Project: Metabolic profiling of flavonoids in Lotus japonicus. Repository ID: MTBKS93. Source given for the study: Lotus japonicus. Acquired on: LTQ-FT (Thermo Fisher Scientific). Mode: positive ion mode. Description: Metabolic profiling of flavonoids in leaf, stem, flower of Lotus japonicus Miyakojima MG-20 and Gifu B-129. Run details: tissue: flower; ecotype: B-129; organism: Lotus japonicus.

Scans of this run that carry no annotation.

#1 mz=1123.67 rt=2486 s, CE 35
>33%: m/z 1065.64,1066.65
8-33%: m/z 1067.66,1105.64,1106.66
<8%: m/z 863.41,994.55,995.55,1037.65,1095.57,1096.67,1107.60

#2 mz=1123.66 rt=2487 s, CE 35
>33%: m/z 1065.61,1066.63
8-33%: m/z 1067.69,1105.64,1106.65
<8%: m/z 863.49,864.50,994.57,995.63,1037.65,1038.65,1095.61,1096.70,1107.74

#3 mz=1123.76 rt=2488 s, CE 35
>33%: m/z 1065.63,1066.66
8-33%: m/z 1067.68,1105.59,1106.68
<8%: m/z 863.58,994.60,995.56,1037.70,1038.61,1095.56,1096.82,1107.79

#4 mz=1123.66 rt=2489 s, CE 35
>33%: m/z 1065.61,1066.64
8-33%: m/z 1067.70,1105.63,1106.66
<8%: m/z 863.47,898.46,994.64,995.68,1037.66,1038.73,1095.63,1107.69

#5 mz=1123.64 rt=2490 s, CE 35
>33%: m/z 1065.65,1066.64
8-33%: m/z 1067.65,1105.67,1106.70
<8%: m/z 994.51,995.66,1037.64,1038.59,1095.66,1096.67,1107.79

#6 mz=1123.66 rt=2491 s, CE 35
>33%: m/z 1065.61,1066.60
8-33%: m/z 1067.73,1105.62,1106.65
<8%: m/z 863.60,994.60,995.60,1037.64,1038.70,1095.67,1107.72

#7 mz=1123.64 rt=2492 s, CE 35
>33%: m/z 1065.64,1066.63
8-33%: m/z 1067.63,1105.63,1106.65
<8%: m/z 898.52,994.60,995.60,1037.60,1038.65,1095.61,1096.70,1107.71

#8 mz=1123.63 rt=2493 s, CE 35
>33%: m/z 1065.64,1066.61
8-33%: m/z 1067.59,1105.62,1106.67
<8%: m/z 863.50,898.60,994.61,995.63,1037.57,1038.69,1061.67,1095.70,1107.67

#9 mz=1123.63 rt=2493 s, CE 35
>33%: m/z 1065.63,1066.60
8-33%: m/z 1067.60,1105.62,1106.65
<8%: m/z 863.56,994.63,995.65,1037.62,1095.59,1096.61,1107.71

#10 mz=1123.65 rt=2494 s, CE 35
>33%: m/z 1065.63,1066.65
8-33%: m/z 994.56,1067.62,1105.66,1106.68
<8%: m/z 995.58,1037.60,1038.74,1095.65,1107.75

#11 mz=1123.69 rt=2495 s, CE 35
>33%: m/z 1065.67,1066.65
8-33%: m/z 1067.69,1105.67,1106.70
<8%: m/z 863.44,994.58,995.66,1037.71,1038.61,1095.74,1096.72,1107.76

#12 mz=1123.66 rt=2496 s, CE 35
>33%: m/z 1065.62,1066.66
8-33%: m/z 1067.77,1105.67,1106.68
<8%: m/z 863.53,994.58,995.61,1037.64,1038.61,1095.60,1107.74

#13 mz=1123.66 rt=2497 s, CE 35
>33%: m/z 1065.67,1066.63
8-33%: m/z 994.57,1067.64,1105.67,1106.67
<8%: m/z 863.56,995.64,1037.68,1038.61,1095.68,1096.65,1107.62

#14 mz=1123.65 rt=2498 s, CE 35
>33%: m/z 1065.65,1066.65
8-33%: m/z 1067.75,1105.70,1106.66
<8%: m/z 863.38,994.57,995.52,1037.67,1038.65,1095.68,1107.68

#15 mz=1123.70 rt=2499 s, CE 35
>33%: m/z 1065.65,1066.63
8-33%: m/z 1067.62,1105.70,1106.71
<8%: m/z 863.61,994.57,995.63,1037.75,1038.70,1095.62,1107.67

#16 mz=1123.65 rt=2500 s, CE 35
>33%: m/z 1065.63,1066.64
8-33%: m/z 1067.65,1105.63,1106.66
<8%: m/z 898.47,994.61,995.60,1037.80,1095.61,1107.77

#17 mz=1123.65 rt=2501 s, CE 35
>33%: m/z 1065.66,1066.63
8-33%: m/z 994.59,1067.66,1105.70,1106.65
<8%: m/z 898.47,995.62,1037.70,1038.69,1095.67,1107.64

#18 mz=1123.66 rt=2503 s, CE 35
>33%: m/z 1065.67,1066.62
8-33%: m/z 1067.72,1105.64,1106.68
<8%: m/z 863.49,994.55,995.54,1037.64,1038.76,1095.69,1107.72

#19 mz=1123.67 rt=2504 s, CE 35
>33%: m/z 1065.64,1066.64
8-33%: m/z 1067.64,1105.66,1106.66
<8%: m/z 994.58,995.57,1037.74,1038.59,1095.65,1096.70,1107.73

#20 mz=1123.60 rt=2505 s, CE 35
>33%: m/z 1065.63,1066.64
8-33%: m/z 994.54,1067.61,1105.64,1106.71
<8%: m/z 863.40,995.52,1037.64,1038.72,1095.63,1107.73

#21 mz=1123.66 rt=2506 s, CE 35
>33%: m/z 1065.60,1066.63
8-33%: m/z 1067.73,1105.68,1106.72
<8%: m/z 898.69,994.58,995.58,1037.60,1038.62,1095.57,1096.70,1107.80

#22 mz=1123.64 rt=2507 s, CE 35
>33%: m/z 1065.68,1066.64
8-33%: m/z 1067.62,1105.62,1106.69
<8%: m/z 863.57,864.44,994.58,995.60,1037.62,1038.59,1095.64,1096.64,1107.72

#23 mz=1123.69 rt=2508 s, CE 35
>33%: m/z 1065.57,1066.61
8-33%: m/z 1067.64,1105.63,1106.67
<8%: m/z 863.49,994.65,995.63,1037.62,1038.65,1095.68,1096.70,1107.78

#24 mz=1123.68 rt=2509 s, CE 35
>33%: m/z 1065.62,1066.64
8-33%: m/z 994.57,1067.65,1105.68,1106.68
<8%: m/z 863.39,995.56,1037.62,1038.66,1095.65,1096.67,1107.61

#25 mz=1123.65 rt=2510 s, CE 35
>33%: m/z 1065.58,1066.62
8-33%: m/z 1067.66,1105.64,1106.70
<8%: m/z 863.56,898.57,994.60,995.69,1037.62,1038.59,1095.64,1096.75,1107.78

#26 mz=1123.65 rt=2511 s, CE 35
>33%: m/z 1065.62,1066.66
8-33%: m/z 1067.73,1105.64,1106.69
<8%: m/z 863.46,994.61,995.55,1037.64,1038.71,1095.61,1107.83

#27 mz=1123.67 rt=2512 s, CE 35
>33%: m/z 1065.59,1066.61
8-33%: m/z 1067.71,1105.64,1106.67
<8%: m/z 863.47,898.49,994.58,995.64,1037.63,1038.59,1095.61,1096.67,1107.76

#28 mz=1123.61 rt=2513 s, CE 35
>33%: m/z 1065.64,1066.65
8-33%: m/z 1067.64,1105.65,1106.67
<8%: m/z 898.43,994.52,995.56,1037.67,1038.66,1095.66,1107.74

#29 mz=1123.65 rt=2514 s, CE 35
>33%: m/z 1065.63,1066.63
8-33%: m/z 1067.62,1105.61,1106.69
<8%: m/z 863.49,994.67,995.64,1037.67,1038.62,1095.64,1107.81

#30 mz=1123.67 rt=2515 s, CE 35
>33%: m/z 1065.62,1066.65
8-33%: m/z 1067.68,1105.61,1106.70
<8%: m/z 863.43,864.52,994.61,995.64,1037.66,1038.77,1095.57,1096.65,1107.84

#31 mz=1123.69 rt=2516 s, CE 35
>33%: m/z 1065.66,1066.66
8-33%: m/z 1067.62,1105.66,1106.64
<8%: m/z 863.56,994.58,995.63,1037.70,1038.63,1095.62,1096.65,1107.63

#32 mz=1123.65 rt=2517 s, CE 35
>33%: m/z 1065.65,1066.64
8-33%: m/z 1067.72,1105.63,1106.67
<8%: m/z 863.37,994.65,995.65,1037.58,1038.67,1095.66,1096.64,1107.77

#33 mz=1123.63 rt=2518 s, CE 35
>33%: m/z 1065.67,1066.68
8-33%: m/z 1067.70,1105.68,1106.68
<8%: m/z 863.57,898.54,994.58,995.56,1037.66,1038.62,1095.63,1096.61,1107.81

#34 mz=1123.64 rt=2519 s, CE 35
>33%: m/z 1065.61,1066.65
8-33%: m/z 1067.66,1105.63,1106.74
<8%: m/z 863.45,994.62,995.59,1037.64,1038.63,1095.59,1107.75

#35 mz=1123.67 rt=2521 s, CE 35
>33%: m/z 1065.58,1066.62
8-33%: m/z 1067.71,1105.65,1106.72
<8%: m/z 863.40,994.66,995.62,1037.66,1038.60,1095.53,1107.78

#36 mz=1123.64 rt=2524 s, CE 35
>33%: m/z 1065.61,1066.66
8-33%: m/z 1067.76,1105.67,1106.72
<8%: m/z 863.44,994.57,995.61,1037.63,1095.68,1096.67,1107.67

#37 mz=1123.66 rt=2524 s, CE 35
>33%: m/z 1065.66,1066.62
8-33%: m/z 994.66,1067.62,1105.76,1106.67
<8%: m/z 863.55,995.68,1037.58,1038.75,1095.62,1096.58,1107.55

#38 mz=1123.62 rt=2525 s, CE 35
>33%: m/z 1065.63,1066.67
8-33%: m/z 1067.75,1105.68,1106.70
<8%: m/z 863.51,994.54,995.58,1037.60,1038.83,1095.67,1107.72

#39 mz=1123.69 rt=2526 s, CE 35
>33%: m/z 1065.63,1066.64
8-33%: m/z 1067.65,1105.66,1106.66
<8%: m/z 863.46,898.61,994.57,995.53,1037.65,1038.64,1095.55,1107.71

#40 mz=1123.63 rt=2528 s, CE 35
>33%: m/z 1065.65,1066.64
8-33%: m/z 1067.70,1105.63,1106.64
<8%: m/z 864.51,994.58,995.67,1037.63,1038.73,1095.62,1096.68,1107.76
